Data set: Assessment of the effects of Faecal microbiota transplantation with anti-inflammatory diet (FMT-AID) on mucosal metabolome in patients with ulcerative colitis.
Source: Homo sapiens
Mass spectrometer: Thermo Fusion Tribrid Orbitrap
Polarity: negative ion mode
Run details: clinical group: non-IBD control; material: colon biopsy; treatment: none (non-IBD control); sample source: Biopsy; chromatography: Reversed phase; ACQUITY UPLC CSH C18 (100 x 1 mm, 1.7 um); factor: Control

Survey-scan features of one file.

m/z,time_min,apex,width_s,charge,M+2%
262.9120,3.43,1.5e4,84,-,-
219.8454,3.46,7.2e4,89,-,-
103.9201,3.46,5.2e4,108,-,-
135.9018,3.46,5.0e4,94,-,-
182.8966,3.46,2.3e4,91,-,-
223.8487,3.46,1.3e4,25,-,-
205.8395,3.49,9.4e4,32,-,-
198.9363,3.49,4.9e4,92,-,-
196.8850,3.49,4.1e4,105,-,-
310.9313,3.49,3.7e4,84,-,-
186.9293,3.49,3.2e4,85,-,-
170.8707,3.49,2.9e4,85,-,-
240.8715,3.49,2.5e4,56,-,-
187.8737,3.49,2.1e4,71,-,-
220.9086,3.49,2.1e4,66,-,-
91.0048,3.49,1.8e4,18,-,-
148.9495,3.49,1.7e4,82,-,-
187.8887,3.49,1.5e4,99,-,-
443.8658,3.49,1.4e4,52,-,-
221.8516,3.49,1.4e4,21,-,-
212.8768,3.49,1.4e4,35,-,-
146.9384,3.52,2.8e5,92,-,-
102.9487,3.52,6.8e4,91,-,-
162.8389,3.52,6.7e4,92,-,-
241.8826,3.52,5.8e4,91,-,-
353.8963,3.52,5.6e4,85,-,-
316.9481,3.52,4.3e4,61,-,-
242.8517,3.52,3.8e4,47,-,-
226.9660,3.52,3.4e4,91,-,-
125.8730,3.52,3.1e4,58,-,-
231.8713,3.52,2.8e4,92,-,-
422.0879,3.52,2.4e4,54,-,-
424.8186,3.52,2.2e4,84,-,-
329.8388,3.52,2.2e4,87,-,-
246.8866,3.52,2.1e4,110,-,-
105.9358,3.52,2.1e4,103,-,-
127.8700,3.52,2.0e4,35,-,-
187.9036,3.52,2.0e4,59,-,-
166.9242,3.52,1.8e4,91,-,-
144.9431,3.52,1.6e4,82,-,-
343.8675,3.52,1.3e4,58,-,-
225.8973,3.55,2.2e5,92,-,-
215.8684,3.55,1.5e5,52,-,-
142.9137,3.55,1.3e5,58,-,-
233.9308,3.55,9.7e4,94,-,-
228.8459,3.55,8.9e4,33,-,-
180.8995,3.55,7.7e4,89,-,-
265.8511,3.55,7.4e4,89,-,-
335.8913,3.55,6.7e4,91,-,-
238.8747,3.55,6.0e4,47,-,-
230.8429,3.55,5.5e4,33,-,-
163.9412,3.55,4.9e4,94,-,-
146.9232,3.55,4.5e4,94,-,-
221.8424,3.55,4.2e4,89,-,-
142.9960,3.55,3.1e4,97,-,-
180.8784,3.55,2.9e4,38,-,-
257.9138,3.55,2.9e4,92,-,-
375.8783,3.55,2.7e4,82,-,-
142.9531,3.55,2.5e4,49,-,-
328.9039,3.55,2.5e4,85,-,-
164.8360,3.55,2.1e4,87,-,-
365.8837,3.55,2.0e4,87,-,-
309.8704,3.55,1.9e4,87,-,-
189.8706,3.55,1.7e4,80,-,-
188.8875,3.55,1.5e4,97,-,-
219.8626,3.55,1.5e4,42,-,-
154.9186,3.55,1.5e4,92,-,-
226.9181,3.55,1.5e4,87,-,-
223.8572,3.55,1.4e4,25,-,-
155.8739,3.58,1.6e5,45,-,-
303.9138,3.58,1.0e5,91,-,-
278.8285,3.58,1.0e5,52,-,-
197.9023,3.58,9.7e4,92,-,-
217.8654,3.58,9.6e4,54,-,-
352.8540,3.58,7.2e4,89,-,-
227.8944,3.58,6.6e4,91,-,-
360.9712,3.58,5.8e4,105,-,-
210.8797,3.58,4.0e4,37,-,-
288.8573,3.58,3.7e4,49,-,-
290.8541,3.58,3.2e4,91,-,-
402.0115,3.58,3.2e4,106,-,-
160.8926,3.58,3.1e4,110,-,-
420.8416,3.58,3.1e4,85,-,-
189.9315,3.58,2.2e4,105,-,-
282.0360,3.58,2.1e4,87,-,-
237.9077,3.58,2.0e4,91,-,-
130.9835,3.58,1.8e4,84,-,-
439.8888,3.58,1.8e4,56,-,-
291.8652,3.58,1.8e4,89,-,-
148.9388,3.58,1.7e4,91,-,-
137.8989,3.58,1.5e4,89,-,-
238.9315,3.58,1.5e4,54,-,-
248.8871,3.58,1.4e4,37,-,-
285.9087,3.61,2.3e5,92,-,-
158.9784,3.61,1.5e5,96,-,-
307.8562,3.61,7.3e4,89,-,-
371.9013,3.61,7.1e4,85,-,-
275.8799,3.61,7.0e4,91,-,-
160.8419,3.61,6.9e4,92,-,-
326.9036,3.61,5.8e4,85,-,-
176.8747,3.61,5.0e4,56,-,-
267.8482,3.61,4.8e4,89,-,-
435.1196,3.61,4.2e4,54,-,-
218.8170,3.61,3.4e4,38,-,-
190.8883,3.61,2.6e4,115,-,-
248.9037,3.61,2.6e4,54,-,-
200.8509,3.61,2.2e4,33,-,-
232.9319,3.61,2.1e4,94,-,-
254.9265,3.61,2.0e4,89,-,-
148.8792,3.61,1.7e4,38,-,-
421.8839,3.61,1.5e4,80,-,-
254.9171,3.61,1.4e4,52,-,-
242.9436,3.64,1.1e5,91,-,-
248.9606,3.64,9.1e4,87,-,-
183.8481,3.64,8.5e4,47,-,-
280.8255,3.64,7.0e4,47,-,-
164.9474,3.64,4.6e4,106,-,-
220.8141,3.64,3.7e4,33,-,-
356.8310,3.64,2.6e4,89,-,-
394.8910,3.64,2.6e4,51,-,-
193.8769,3.64,2.3e4,45,-,-
159.8692,3.64,2.0e4,47,-,-
161.8939,3.64,1.9e4,117,-,-
540.0543,3.64,1.4e4,7,-,-
282.8224,3.64,1.4e4,47,-,-
178.8802,3.66,6.7e4,45,-,-
157.8720,3.66,5.7e4,31,-,-
185.8452,3.66,5.0e4,52,-,-
213.0379,3.66,4.2e4,9,-,-
251.8523,3.66,2.1e4,38,-,-
143.9352,3.66,2.0e4,96,-,-
172.8677,3.66,1.8e4,84,-,-
111.0086,3.66,1.4e4,40,-,-
286.9081,3.66,1.4e4,54,-,-
240.9029,3.69,2.0e4,89,-,-
116.9311,3.69,1.9e4,12,-,-
127.0399,3.69,1.6e4,10,-,-
302.0661,3.72,1.9e5,10,1,25
451.1209,3.72,1.4e5,10,-,-
134.0470,3.72,1.2e5,14,-,-
329.0853,3.72,1.2e5,12,-,-
411.0123,3.72,3.7e4,9,-,-
266.0896,3.72,3.3e4,9,-,-
159.8937,3.72,3.1e4,108,-,-
325.0726,3.72,2.3e4,9,-,-
301.8347,3.72,2.1e4,37,-,-
441.0921,3.72,1.7e4,7,-,-
178.8718,3.72,1.5e4,47,-,-
364.0664,3.72,1.5e4,9,-,-
378.0979,3.75,2.2e5,10,1,-
186.9035,3.75,1.8e5,58,-,-
275.0176,3.75,1.4e5,159,-,-
180.9730,3.75,7.2e4,94,-,-
307.8907,3.75,4.8e4,87,-,-
400.0799,3.75,3.0e4,10,-,-
430.0384,3.75,2.6e4,33,-,-
587.0303,3.75,1.5e4,23,-,-
126.0195,3.75,1.4e4,270,-,-
143.9138,3.75,1.3e4,45,-,-
101.9410,3.78,5.3e4,92,-,-
296.9996,3.78,2.7e4,101,-,-
544.2379,3.78,2.7e4,19,-,-
452.0205,3.78,1.7e4,40,-,-
506.9737,3.78,1.6e4,42,-,-
188.9330,3.81,3.0e4,94,-,-
347.0524,3.81,2.4e4,26,-,-
275.9063,3.81,1.9e4,94,-,-
166.0144,3.81,1.4e4,47,-,-
384.0329,3.84,6.9e4,37,-,-
304.0342,3.84,4.1e4,16,-,-
184.9856,3.84,3.5e4,138,-,-
237.0880,3.84,3.2e4,14,-,-
98.9558,3.84,2.6e4,135,-,-
199.8810,3.84,2.2e4,45,-,-
482.0312,3.84,2.0e4,21,-,-
378.9187,3.84,1.9e4,54,-,-
203.9059,3.84,1.8e4,54,-,-
609.0760,3.84,1.8e4,12,-,-
513.9447,3.84,1.4e4,10,-,-
211.9179,3.84,1.4e4,21,-,-
369.0220,3.87,2.0e5,24,1,-
446.9655,3.87,5.5e4,21,-,-
303.0551,3.87,5.2e4,12,-,-
237.0914,3.87,4.6e4,7,-,-
437.0096,3.87,4.2e4,23,-,-
445.9572,3.87,3.5e4,24,-,-
410.0317,3.87,3.4e4,12,-,-
415.0276,3.87,3.2e4,21,-,-
105.9603,3.87,3.2e4,66,-,-
445.9814,3.87,2.9e4,24,-,-
348.0374,3.87,2.7e4,28,-,-
206.8545,3.87,2.5e4,38,-,-
236.9266,3.87,2.5e4,94,-,-
210.8671,3.87,2.4e4,42,-,-
347.0275,3.87,2.4e4,16,-,-
445.0171,3.87,2.4e4,26,-,-
404.9988,3.87,2.3e4,23,-,-
112.9875,3.87,2.3e4,28,-,-
440.9615,3.87,2.2e4,19,-,-
187.1086,3.87,2.1e4,28,-,-
